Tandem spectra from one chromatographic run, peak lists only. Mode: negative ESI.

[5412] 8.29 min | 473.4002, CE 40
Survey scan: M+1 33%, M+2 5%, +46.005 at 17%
m/z,Intensity
287.042,6.1
301.779,20.8
345.759,7.3
473.400,100.0

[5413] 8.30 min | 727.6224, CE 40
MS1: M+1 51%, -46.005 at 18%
m/z,Intensity
53.910,2.6
61.987,100.0
78.918,2.9
151.143,2.4
255.125,2.6
301.785,5.3
336.909,2.4
611.825,3.0

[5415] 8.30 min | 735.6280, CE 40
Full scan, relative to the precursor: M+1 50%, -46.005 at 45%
m/z,Intensity
61.987,100.0
86.017,2.3
88.003,7.4
215.929,2.5
220.944,2.0
301.777,4.2
301.808,2.5
511.723,2.2

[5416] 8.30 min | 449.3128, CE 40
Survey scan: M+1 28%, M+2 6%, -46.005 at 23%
m/z,Intensity
57.024,20.7
89.948,21.2
261.016,20.3
301.791,100.0

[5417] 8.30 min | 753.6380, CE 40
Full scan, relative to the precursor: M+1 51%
m/z,Intensity
61.987,100.0
199.085,2.4
301.768,9.0
301.812,12.3
326.920,3.2

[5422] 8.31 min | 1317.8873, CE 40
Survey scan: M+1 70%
m/z,Intensity
96.969,4.5
152.995,47.6
227.201,34.3
253.217,100.0
301.779,15.0
389.209,18.5
407.226,3.7
560.360,3.8
617.420,23.5
643.435,26.1
753.399,3.4
1057.045,3.9
1317.881,80.0

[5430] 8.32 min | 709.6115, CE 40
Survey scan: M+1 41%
m/z,Intensity
61.987,100.0

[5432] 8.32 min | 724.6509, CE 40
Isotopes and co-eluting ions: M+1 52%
m/z,Intensity
61.987,100.0
301.789,7.8
337.348,15.8
365.341,5.1
664.495,2.4
664.626,67.1
664.757,2.0

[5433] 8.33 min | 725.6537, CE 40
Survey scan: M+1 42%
m/z,Intensity
61.987,66.1
85.984,4.6
301.787,9.4
337.349,6.5
338.352,8.6
665.629,100.0

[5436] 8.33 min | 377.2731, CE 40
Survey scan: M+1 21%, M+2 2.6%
m/z,Intensity
69.993,33.4
86.020,36.4
150.057,31.6
155.807,43.1
301.806,100.0

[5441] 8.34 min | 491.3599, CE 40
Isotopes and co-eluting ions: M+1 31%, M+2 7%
m/z,Intensity
51.569,14.8
58.284,18.0
65.872,15.7
87.970,19.3
130.533,17.2
301.802,100.0
359.154,16.4

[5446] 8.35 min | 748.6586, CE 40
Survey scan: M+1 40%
m/z,Intensity
68.994,8.5
83.024,100.0
112.984,7.8
301.788,5.4

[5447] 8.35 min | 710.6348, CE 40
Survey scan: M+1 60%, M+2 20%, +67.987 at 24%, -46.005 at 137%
m/z,Intensity
61.987,62.9
73.959,3.8
73.963,2.6
88.914,2.7
138.006,2.8
174.078,2.6
301.776,8.7
337.349,4.1
338.352,7.3
366.349,4.2
404.352,2.9
410.449,3.1
665.629,100.0
665.756,4.9

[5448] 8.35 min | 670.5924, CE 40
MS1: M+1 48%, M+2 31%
m/z,Intensity
58.064,84.7
79.979,100.0
201.172,81.4
285.815,91.0
501.194,98.0
543.497,90.9

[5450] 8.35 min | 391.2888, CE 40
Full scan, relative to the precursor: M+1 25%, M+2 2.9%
m/z,Intensity
59.013,100.0
301.790,5.6

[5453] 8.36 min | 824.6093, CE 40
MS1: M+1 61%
m/z,Intensity
59.013,4.5
61.987,10.7
71.013,3.6
100.933,5.3
115.919,100.0
116.928,2.2
158.975,25.5
662.647,3.8

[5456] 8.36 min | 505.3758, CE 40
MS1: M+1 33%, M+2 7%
m/z,Intensity
56.932,2.7
59.013,100.0
97.873,2.4
301.772,11.6
301.815,8.0
445.350,6.4

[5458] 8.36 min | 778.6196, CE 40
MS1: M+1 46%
m/z,Intensity
68.995,100.0
88.916,2.9
112.984,98.5
129.870,2.9
179.029,3.2
628.525,5.2

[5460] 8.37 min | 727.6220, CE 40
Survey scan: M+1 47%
m/z,Intensity
61.987,100.0

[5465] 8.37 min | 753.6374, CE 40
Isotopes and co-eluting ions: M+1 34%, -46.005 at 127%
m/z,Intensity
61.987,100.0
87.008,5.2
88.003,63.0
153.094,4.1
156.171,4.4
200.005,4.3
233.076,3.9
289.724,3.7
301.788,24.5

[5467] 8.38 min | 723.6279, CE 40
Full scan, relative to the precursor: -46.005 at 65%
m/z,Intensity
57.975,9.6
61.987,100.0
88.003,5.5
301.767,4.3
301.809,8.1
657.321,2.9

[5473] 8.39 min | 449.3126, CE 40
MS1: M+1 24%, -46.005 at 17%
m/z,Intensity
59.946,48.2
93.862,59.5
140.970,46.5
150.810,49.0
217.224,50.3
287.708,56.2
301.792,100.0
305.803,53.2
305.928,53.9
333.711,55.5
385.105,61.3

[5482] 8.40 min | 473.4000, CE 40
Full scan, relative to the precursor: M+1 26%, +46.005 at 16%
m/z,Intensity
183.927,6.6
301.774,25.8
316.923,6.8
473.400,100.0

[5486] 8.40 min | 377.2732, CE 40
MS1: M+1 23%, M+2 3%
m/z,Intensity
94.943,50.9
97.080,49.0
159.827,51.2
301.786,100.0

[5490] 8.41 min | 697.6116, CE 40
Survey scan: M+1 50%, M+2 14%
m/z,Intensity
61.987,100.0
301.787,2.5

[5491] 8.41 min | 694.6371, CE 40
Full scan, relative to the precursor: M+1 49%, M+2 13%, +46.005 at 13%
m/z,Intensity
59.013,71.0
67.054,4.4
223.208,4.1
237.223,4.9
301.775,17.1
301.818,8.3
335.330,7.3
352.358,6.3
378.373,24.2
392.392,9.7
394.373,5.3
395.722,3.7
634.615,100.0

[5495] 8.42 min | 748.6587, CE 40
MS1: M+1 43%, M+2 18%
m/z,Intensity
61.987,3.2
68.995,8.2
83.024,100.0
112.984,7.1
134.155,2.2
217.137,2.1
301.764,3.0
301.800,6.9
358.760,2.2
458.478,2.7
486.283,2.3

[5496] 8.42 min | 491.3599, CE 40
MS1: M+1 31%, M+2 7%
m/z,Intensity
214.880,14.3
301.763,21.4
301.804,100.0
349.111,14.5
366.189,13.9

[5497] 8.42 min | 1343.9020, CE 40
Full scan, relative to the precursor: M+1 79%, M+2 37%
m/z,Intensity
96.969,4.5
133.105,4.8
152.133,4.4
152.995,42.4
227.201,17.8
253.187,4.7
253.217,100.0
279.232,8.5
281.249,6.3
301.785,21.4
389.209,20.1
407.219,5.5
612.621,4.6
615.409,4.5
617.419,6.1
643.439,28.2
669.452,7.8
1343.898,70.5

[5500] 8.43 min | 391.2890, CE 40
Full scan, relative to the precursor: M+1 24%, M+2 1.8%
m/z,Intensity
59.013,100.0
301.793,4.3

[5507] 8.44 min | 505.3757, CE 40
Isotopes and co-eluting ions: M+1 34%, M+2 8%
m/z,Intensity
58.896,2.7
59.013,100.0
301.795,12.5
358.413,2.6
445.356,7.5
462.793,2.8

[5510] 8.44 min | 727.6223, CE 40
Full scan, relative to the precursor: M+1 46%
m/z,Intensity
61.987,100.0
301.787,3.6

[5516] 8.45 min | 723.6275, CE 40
m/z,Intensity
61.987,100.0
301.801,13.3

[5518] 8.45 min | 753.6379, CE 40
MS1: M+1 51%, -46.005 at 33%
m/z,Intensity
61.987,100.0
88.003,3.1
132.074,3.4
216.901,3.0
548.709,3.6

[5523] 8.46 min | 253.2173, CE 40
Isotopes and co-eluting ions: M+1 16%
m/z,Intensity
52.965,1.1
253.217,100.0

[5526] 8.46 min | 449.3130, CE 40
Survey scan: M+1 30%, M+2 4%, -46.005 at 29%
m/z,Intensity
68.955,18.7
125.923,18.1
175.971,18.6
301.784,100.0

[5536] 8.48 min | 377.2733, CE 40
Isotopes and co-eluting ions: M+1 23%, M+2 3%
m/z,Intensity
62.360,72.7
73.797,74.5
79.366,78.7
167.502,82.6
201.946,78.6
301.775,100.0

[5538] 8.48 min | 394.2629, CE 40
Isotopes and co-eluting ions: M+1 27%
m/z,Intensity
59.013,20.3
61.987,100.0
135.862,16.5
360.287,24.0

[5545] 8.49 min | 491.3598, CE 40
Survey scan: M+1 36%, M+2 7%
m/z,Intensity
133.913,19.1
174.137,19.4
301.796,100.0
321.760,19.4
358.941,21.7
393.672,27.3

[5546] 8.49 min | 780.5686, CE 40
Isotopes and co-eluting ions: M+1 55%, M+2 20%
m/z,Intensity
61.987,100.0
219.933,4.0
301.788,5.4
737.284,3.5
742.083,4.9

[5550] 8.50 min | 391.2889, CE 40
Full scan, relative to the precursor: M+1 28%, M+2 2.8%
m/z,Intensity
59.013,100.0
301.807,3.3

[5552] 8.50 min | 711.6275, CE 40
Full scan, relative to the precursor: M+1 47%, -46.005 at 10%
m/z,Intensity
61.987,100.0
76.085,4.8
200.119,3.9
258.948,4.6
358.255,4.8
398.140,4.6
498.275,4.7

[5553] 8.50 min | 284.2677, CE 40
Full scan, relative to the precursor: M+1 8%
m/z,Intensity
57.315,4.7
68.640,4.4
81.400,4.6
122.497,4.5
284.267,100.0

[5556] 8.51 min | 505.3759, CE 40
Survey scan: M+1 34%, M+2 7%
m/z,Intensity
59.013,100.0
99.999,2.2
145.983,2.6
301.778,18.6
301.820,3.7
445.352,10.4

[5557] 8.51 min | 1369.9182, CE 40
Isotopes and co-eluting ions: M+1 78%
m/z,Intensity
96.968,4.5
152.995,57.3
227.202,10.2
251.204,6.8
253.190,6.8
253.218,90.8
279.233,29.4
281.248,12.7
301.783,4.8
310.250,4.3
389.209,16.6
407.222,6.4
569.243,4.2
641.418,10.5
643.435,20.0
669.451,26.2
671.468,7.4
1369.919,100.0

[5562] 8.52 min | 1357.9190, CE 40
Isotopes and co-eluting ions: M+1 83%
m/z,Intensity
96.968,6.5
102.048,4.4
152.995,51.8
189.059,4.6
253.217,100.0
267.233,34.4
301.779,11.2
301.813,5.8
389.211,22.1
643.437,23.4
657.452,26.0
671.476,6.0
953.871,5.4
1357.914,73.4

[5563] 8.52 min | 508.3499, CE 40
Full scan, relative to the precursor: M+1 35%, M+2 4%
m/z,Intensity
50.969,20.6
59.013,27.4
61.987,100.0
132.972,23.8
149.054,21.2
169.985,22.2
205.978,23.7
289.780,22.6
382.164,25.8

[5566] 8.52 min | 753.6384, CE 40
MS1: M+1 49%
m/z,Intensity
61.987,100.0
127.056,2.8
301.771,11.5
301.816,8.8

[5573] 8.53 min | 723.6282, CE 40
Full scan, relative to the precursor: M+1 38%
m/z,Intensity
61.987,100.0
115.920,5.8
119.824,5.5
166.454,4.9
383.532,4.7
484.447,6.0

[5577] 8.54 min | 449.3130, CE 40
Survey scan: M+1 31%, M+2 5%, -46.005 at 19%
m/z,Intensity
53.870,19.7
83.175,18.8
83.560,19.1
91.810,20.0
100.485,19.8
101.736,20.0
147.896,19.9
262.576,20.3
301.792,100.0

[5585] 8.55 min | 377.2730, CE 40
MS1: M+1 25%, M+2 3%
m/z,Intensity
51.340,81.6
52.600,80.0
57.592,70.0
138.050,73.6
139.633,78.2
143.862,78.4
166.292,89.1
301.773,100.0

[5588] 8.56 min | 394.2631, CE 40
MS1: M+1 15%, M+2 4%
m/z,Intensity
52.968,14.8
59.013,17.4
61.987,100.0
90.046,13.6
102.863,12.7
301.793,28.2

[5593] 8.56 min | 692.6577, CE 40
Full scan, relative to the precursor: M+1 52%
m/z,Intensity
59.013,100.0
134.952,3.5
184.145,3.9
219.916,3.7
301.789,5.3
388.840,4.1

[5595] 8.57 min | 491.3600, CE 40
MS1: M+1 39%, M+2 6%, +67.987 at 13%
m/z,Intensity
63.352,29.4
82.859,41.5
107.455,35.4
128.087,32.7
150.253,33.6
217.866,39.6
301.775,100.0

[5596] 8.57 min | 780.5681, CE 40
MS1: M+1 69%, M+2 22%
m/z,Intensity
61.987,100.0
102.975,2.9
106.947,3.2
107.086,2.7
208.810,3.4
301.780,12.4
578.057,3.0
590.468,3.2

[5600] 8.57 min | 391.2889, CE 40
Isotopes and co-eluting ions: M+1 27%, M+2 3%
m/z,Intensity
59.013,100.0

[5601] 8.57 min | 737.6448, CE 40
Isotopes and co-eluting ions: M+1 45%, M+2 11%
m/z,Intensity
59.013,2.4
61.987,100.0
301.776,3.3
301.818,2.1

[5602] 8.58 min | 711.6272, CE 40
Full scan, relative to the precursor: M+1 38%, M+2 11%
m/z,Intensity
59.013,5.6
61.987,100.0
76.938,2.6
301.793,12.5
415.236,3.7

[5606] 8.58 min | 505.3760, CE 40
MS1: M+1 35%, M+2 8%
m/z,Intensity
59.013,100.0
78.110,2.7
173.034,2.9
255.984,2.7
301.768,6.1
301.807,8.5
333.002,3.0
445.356,10.5

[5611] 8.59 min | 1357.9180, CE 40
m/z,Intensity
96.968,7.2
150.878,7.9
152.995,40.4
253.217,100.0
267.234,35.4
279.233,9.7
301.803,24.0
389.211,18.7
610.427,6.1
642.917,7.0
643.435,26.2
657.448,24.4
1357.914,73.0

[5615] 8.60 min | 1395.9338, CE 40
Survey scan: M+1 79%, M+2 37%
m/z,Intensity
96.968,5.9
152.995,45.9
155.103,3.5
253.217,80.6
277.216,14.7
279.234,17.5
281.248,20.6
301.772,10.0
352.797,3.0
389.210,16.3
415.227,4.3
643.434,9.9
667.430,18.3
669.447,8.6
671.468,19.8
695.468,10.2
1395.930,100.0

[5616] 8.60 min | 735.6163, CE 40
m/z,Intensity
59.013,100.0
61.987,4.5
131.875,3.7
163.978,3.3
200.238,3.4
209.797,3.6
222.109,3.4
238.227,4.1
301.786,15.6
418.406,6.7
419.409,16.4
675.650,64.6

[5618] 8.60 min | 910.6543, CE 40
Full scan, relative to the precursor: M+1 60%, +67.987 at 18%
m/z,Intensity
78.958,7.2
85.869,7.7
100.081,6.4
103.913,7.1
281.249,100.0
342.195,7.7
367.360,32.0
457.864,7.3
708.456,7.7
828.644,46.3

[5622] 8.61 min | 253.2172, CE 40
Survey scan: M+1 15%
m/z,Intensity
180.997,1.2
253.217,100.0

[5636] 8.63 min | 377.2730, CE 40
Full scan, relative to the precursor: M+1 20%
m/z,Intensity
63.172,12.0
127.395,12.6
140.352,12.2
165.506,12.9
170.122,14.0
301.802,100.0

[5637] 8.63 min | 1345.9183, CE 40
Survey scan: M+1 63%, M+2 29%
m/z,Intensity
96.968,6.4
137.940,3.2
152.995,53.8
227.201,38.7
253.217,100.0
281.249,35.3
301.789,13.4
363.196,4.4
389.209,18.1
407.223,4.6
417.240,4.8
617.421,34.7
643.438,3.5
645.449,5.6
671.465,29.0
673.452,5.5
727.495,4.7
1345.913,97.3

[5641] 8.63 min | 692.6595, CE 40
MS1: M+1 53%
m/z,Intensity
59.013,100.0
301.777,3.6
632.635,5.7
649.634,3.1

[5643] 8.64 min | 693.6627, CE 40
m/z,Intensity
59.013,100.0
60.016,3.4
95.908,2.0
111.862,2.4
219.979,2.4
301.793,4.5
494.330,2.8
633.640,7.5
650.646,2.4

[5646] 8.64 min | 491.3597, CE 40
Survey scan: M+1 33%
m/z,Intensity
202.112,33.2
301.769,60.6
301.811,100.0
391.133,35.0
456.853,34.0

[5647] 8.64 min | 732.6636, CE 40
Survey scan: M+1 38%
m/z,Intensity
83.024,100.0
176.045,2.3
301.778,9.9
426.801,2.4

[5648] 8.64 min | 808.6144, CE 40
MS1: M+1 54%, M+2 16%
m/z,Intensity
66.881,2.4
97.054,2.4
99.924,3.0
100.932,6.7
115.920,100.0
116.927,3.5
158.975,28.1
301.786,4.0
359.651,2.2
611.692,2.4

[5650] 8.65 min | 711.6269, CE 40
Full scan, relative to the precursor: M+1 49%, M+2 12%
m/z,Intensity
61.987,100.0

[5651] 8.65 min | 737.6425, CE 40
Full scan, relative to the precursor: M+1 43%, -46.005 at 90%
m/z,Intensity
61.987,100.0
88.003,4.1

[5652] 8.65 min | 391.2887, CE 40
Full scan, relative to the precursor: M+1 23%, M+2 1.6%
m/z,Intensity
59.013,100.0
301.809,3.3
331.265,2.3

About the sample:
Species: Homo sapiens; Rickettsia parkeri
Acquired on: Thermo Q Exactive HF hybrid Orbitrap
Preparation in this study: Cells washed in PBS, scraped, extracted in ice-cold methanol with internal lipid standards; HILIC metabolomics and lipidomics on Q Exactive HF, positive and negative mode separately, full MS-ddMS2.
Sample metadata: strain: A549; material: A549 cells; time: 4 days; treatment: Rickettsia parkeri infection
Title: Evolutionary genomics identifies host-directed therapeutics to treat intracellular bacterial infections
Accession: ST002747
